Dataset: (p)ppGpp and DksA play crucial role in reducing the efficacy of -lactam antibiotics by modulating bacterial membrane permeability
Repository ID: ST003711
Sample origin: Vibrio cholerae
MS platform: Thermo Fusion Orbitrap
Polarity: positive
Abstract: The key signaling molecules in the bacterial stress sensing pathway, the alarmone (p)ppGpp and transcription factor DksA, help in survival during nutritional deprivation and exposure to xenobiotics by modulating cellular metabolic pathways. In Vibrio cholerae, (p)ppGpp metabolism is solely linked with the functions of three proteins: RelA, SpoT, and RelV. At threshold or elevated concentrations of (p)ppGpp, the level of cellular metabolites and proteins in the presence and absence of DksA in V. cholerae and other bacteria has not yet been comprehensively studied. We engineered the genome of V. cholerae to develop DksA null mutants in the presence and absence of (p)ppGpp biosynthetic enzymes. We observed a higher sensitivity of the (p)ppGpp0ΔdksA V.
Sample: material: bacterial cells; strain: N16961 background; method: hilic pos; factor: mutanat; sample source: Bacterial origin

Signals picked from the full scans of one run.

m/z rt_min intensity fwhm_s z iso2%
632.4214 5.29 5.5e3 12 - -
434.3126 5.32 5.3e4 9 - -
102.0373 5.32 5.3e4 12 - -
269.0881 5.32 4.7e4 5 - -
414.2154 5.32 3.3e4 7 - -
175.0017 5.32 2.2e4 14 - -
472.5765 5.32 1.4e4 52 - -
116.8910 5.32 1.2e4 57 - -
452.6077 5.32 1.1e4 21 - -
120.0478 5.32 9.8e3 12 - -
283.9288 5.32 9.3e3 11 - -
189.8900 5.32 8.1e3 50 - -
203.1835 5.32 7.5e3 16 - -
178.0355 5.32 7.0e3 213 - -
564.3381 5.32 6.6e3 18 - -
327.1413 5.32 5.7e3 12 - -
290.1711 5.32 5.0e3 14 - -
306.8341 5.35 2.6e4 13 - -
364.7928 5.35 1.5e4 9 - -
380.7668 5.35 1.2e4 14 - -
382.7642 5.35 1.2e4 11 - -
188.8252 5.35 1.1e4 52 - -
730.1667 5.35 8.9e3 7 - -
618.3248 5.35 8.4e3 16 - -
207.0798 5.35 8.1e3 7 - -
440.7226 5.35 7.0e3 9 - -
191.8871 5.35 6.5e3 46 - -
347.7358 5.35 6.1e3 50 - -
194.9456 5.37 3.1e4 9 - -
232.9015 5.37 2.6e4 9 - -
162.0761 5.37 2.3e4 12 - -
582.4226 5.37 2.2e4 12 2 -
290.8602 5.37 1.8e4 11 - -
216.9276 5.37 1.7e4 11 - -
268.8782 5.37 1.6e4 9 - -
308.8317 5.37 1.5e4 9 - -
366.7902 5.37 1.1e4 9 - -
558.3137 5.37 1.1e4 7 - -
252.9043 5.37 1.0e4 9 - -
134.0812 5.37 9.6e3 9 - -
174.1277 5.37 9.1e3 278 - -
292.8576 5.37 8.2e3 7 - -
456.6968 5.37 8.0e3 9 - -
198.0074 5.37 7.8e3 7 - -
588.5880 5.37 6.7e3 9 - -
454.6995 5.37 6.6e3 9 - -
809.0922 5.37 6.5e3 23 - -
306.3004 5.37 4.7e3 41 - -
173.1285 5.40 1.9e4 7 - -
269.1608 5.40 1.5e4 16 - -
260.8964 5.40 1.5e4 9 - -
334.8290 5.40 1.2e4 11 - -
206.9667 5.40 1.1e4 11 - -
296.8733 5.40 9.6e3 7 - -
336.8265 5.40 8.2e3 7 - -
331.1977 5.40 7.5e3 13 - -
306.9956 5.43 3.7e4 9 - -
222.9406 5.43 3.6e4 9 - -
638.9648 5.43 2.8e4 13 2 -
695.5066 5.43 2.7e4 11 2 -
380.9282 5.43 2.5e4 9 - -
398.8996 5.43 2.2e4 20 - -
189.1234 5.43 2.2e4 13 - -
470.8348 5.43 1.9e4 9 - -
456.8582 5.43 1.4e4 9 - -
606.9764 5.43 1.3e4 5 - -
665.3175 5.43 1.2e4 16 - -
714.4846 5.43 1.1e4 13 - -
333.1769 5.43 1.1e4 9 - -
544.7676 5.43 1.1e4 11 - -
657.9429 5.43 1.1e4 9 - -
604.7234 5.43 9.8e3 20 - -
98.9843 5.43 9.4e3 18 - -
244.9226 5.43 9.1e3 9 - -
318.8552 5.43 8.9e3 7 - -
474.8297 5.43 7.1e3 16 - -
357.2134 5.43 6.8e3 18 - -
468.7177 5.43 6.3e3 9 - -
631.9568 5.43 6.1e3 13 - -
437.6424 5.43 6.0e3 45 - -
239.1060 5.46 1.9e4 9 - -
752.0479 5.46 1.8e4 16 2 -
546.7646 5.46 1.5e4 9 - -
138.0550 5.46 1.0e4 7 - -
317.1821 5.46 9.9e3 20 - -
277.0619 5.46 9.6e3 9 - -
517.1431 5.46 9.5e3 7 - -
323.2987 5.46 7.4e3 59 - -
148.0605 5.46 7.2e3 16 - -
175.1635 5.46 7.0e3 37 - -
577.0910 5.46 6.2e3 13 - -
771.0266 5.46 6.1e3 11 - -
252.1806 5.46 6.0e3 147 - -
502.2872 5.46 5.7e3 14 - -
309.2466 5.46 4.8e3 34 - -
148.0969 5.49 3.4e4 11 - -
185.1649 5.49 1.8e4 7 - -
479.1874 5.49 1.7e4 11 - -
155.0815 5.49 1.6e4 9 - -
572.3291 5.49 1.2e4 14 - -
